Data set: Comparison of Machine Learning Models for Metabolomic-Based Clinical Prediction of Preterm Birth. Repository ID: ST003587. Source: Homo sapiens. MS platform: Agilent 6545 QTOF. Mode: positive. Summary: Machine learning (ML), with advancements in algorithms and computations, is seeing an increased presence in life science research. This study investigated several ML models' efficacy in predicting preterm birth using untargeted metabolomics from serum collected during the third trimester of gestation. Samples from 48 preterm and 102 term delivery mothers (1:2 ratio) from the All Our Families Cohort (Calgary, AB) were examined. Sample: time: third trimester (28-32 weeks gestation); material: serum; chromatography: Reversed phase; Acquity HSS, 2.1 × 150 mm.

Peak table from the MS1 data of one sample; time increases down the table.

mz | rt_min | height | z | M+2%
586.451 | 10.38 | 1.0e3 | 1 | -
656.442 | 10.38 | 8.1e2 | 2 | -
319.187 | 10.38 | 7.3e2 | - | -
203.580 | 10.38 | 6.7e2 | - | -
253.143 | 10.38 | 5.6e2 | - | -
347.182 | 10.38 | 1.2e3 | - | -
354.263 | 10.38 | 6.1e2 | - | -
333.145 | 10.39 | 3.3e3 | 1 | -
249.184 | 10.39 | 2.8e3 | - | -
439.253 | 10.39 | 6.6e2 | 2 | -
311.163 | 10.39 | 5.9e2 | - | -
584.263 | 10.39 | 5.3e2 | - | -
409.265 | 10.40 | 1.1e3 | - | -
513.341 | 10.40 | 3.3e3 | 1 | -
569.300 | 10.40 | 2.2e3 | 1 | -
575.315 | 10.40 | 2.1e3 | 1 | -
587.271 | 10.40 | 8.6e2 | - | -
516.854 | 10.41 | 3.6e3 | 2 | -
776.571 | 10.41 | 1.1e3 | - | -
294.139 | 10.41 | 7.9e2 | - | -
576.409 | 10.41 | 3.4e3 | 1 | -
520.334 | 10.41 | 1.2e3 | - | -
399.780 | 10.41 | 6.9e2 | - | -
508.842 | 10.41 | 5.4e2 | - | -
633.927 | 10.42 | 1.4e3 | - | -
514.375 | 10.42 | 6.3e2 | 2 | -
402.760 | 10.43 | 1.4e3 | 2 | -
489.338 | 10.43 | 9.1e2 | - | -
365.135 | 10.43 | 5.8e2 | - | -
636.405 | 10.43 | 2.4e3 | 1 | -
247.227 | 10.43 | 8.8e2 | - | -
263.198 | 10.44 | 2.5e3 | 1 | -
341.208 | 10.44 | 1.4e3 | 1 | -
508.338 | 10.44 | 9.6e2 | - | -
308.279 | 10.44 | 8.7e2 | - | -
402.258 | 10.44 | 3.6e3 | - | -
445.313 | 10.44 | 2.2e3 | 1 | -
782.530 | 10.44 | 1.5e3 | 1 | -
634.428 | 10.44 | 9.9e2 | 2 | -
606.306 | 10.44 | 7.5e2 | - | -
290.639 | 10.44 | 6.7e2 | - | -
288.641 | 10.44 | 5.7e2 | - | -
288.139 | 10.44 | 5.6e2 | - | -
104.107 | 10.45 | 1.6e3 | - | -
291.252 | 10.45 | 5.9e2 | - | -
612.323 | 10.45 | 5.5e2 | - | -
533.148 | 10.45 | 9.0e2 | - | -
451.229 | 10.45 | 8.8e2 | - | -
289.641 | 10.46 | 1.5e3 | 2 | -
140.068 | 10.46 | 1.2e3 | - | -
352.305 | 10.48 | 5.9e2 | - | -
480.344 | 10.48 | 1.7e3 | - | -
353.229 | 10.48 | 7.0e2 | - | -
636.906 | 10.49 | 1.4e3 | - | -
502.326 | 10.49 | 5.5e2 | - | -
597.359 | 10.49 | 5.3e2 | - | -
482.360 | 10.49 | 2.5e3 | 1 | -
294.206 | 10.49 | 2.4e3 | 1 | -
503.258 | 10.49 | 1.7e3 | 1 | -
497.244 | 10.49 | 1.7e3 | 1 | -
271.190 | 10.49 | 6.4e2 | - | -
258.111 | 10.49 | 6.2e2 | - | -
221.117 | 10.50 | 1.9e3 | - | -
441.284 | 10.50 | 1.3e3 | 1 | -
249.125 | 10.50 | 2.7e3 | 2 | -
495.342 | 10.51 | 1.9e3 | - | -
486.327 | 10.51 | 8.7e2 | 2 | -
971.646 | 10.51 | 5.4e2 | - | -
498.321 | 10.52 | 1.1e3 | 2 | -
346.133 | 10.52 | 5.5e2 | - | -
379.208 | 10.53 | 5.3e2 | - | -
495.843 | 10.53 | 6.5e2 | - | -
542.425 | 10.53 | 5.3e2 | - | -
547.380 | 10.54 | 2.4e3 | - | -
492.362 | 10.54 | 5.9e2 | 2 | -
614.392 | 10.54 | 3.4e3 | 2 | -
611.914 | 10.54 | 1.8e3 | 2 | -
335.181 | 10.54 | 6.3e2 | - | -
494.841 | 10.55 | 3.8e3 | - | -
380.245 | 10.56 | 9.4e2 | - | -
732.545 | 10.56 | 1.2e3 | - | -
615.395 | 10.57 | 8.5e2 | - | -
738.504 | 10.59 | 1.5e3 | 1 | -
590.402 | 10.60 | 1.5e3 | - | -
289.213 | 10.60 | 6.6e2 | - | -
480.631 | 10.61 | 6.6e2 | - | -
311.198 | 10.61 | 6.2e2 | - | -
495.307 | 10.62 | 7.0e2 | - | -
317.208 | 10.62 | 6.5e2 | - | -
709.451 | 10.62 | 6.4e2 | 2 | -
331.187 | 10.62 | 5.8e2 | - | -
361.234 | 10.63 | 5.5e2 | - | -
472.828 | 10.64 | 3.7e3 | 2 | -
475.807 | 10.64 | 3.3e3 | 1 | -
399.198 | 10.64 | 1.0e3 | 1 | -
478.979 | 10.64 | 5.2e2 | - | -
236.164 | 10.64 | 1.7e3 | - | -
124.964 | 10.64 | 5.5e2 | - | -
470.350 | 10.64 | 5.3e2 | - | -
589.901 | 10.65 | 2.4e3 | 1 | -
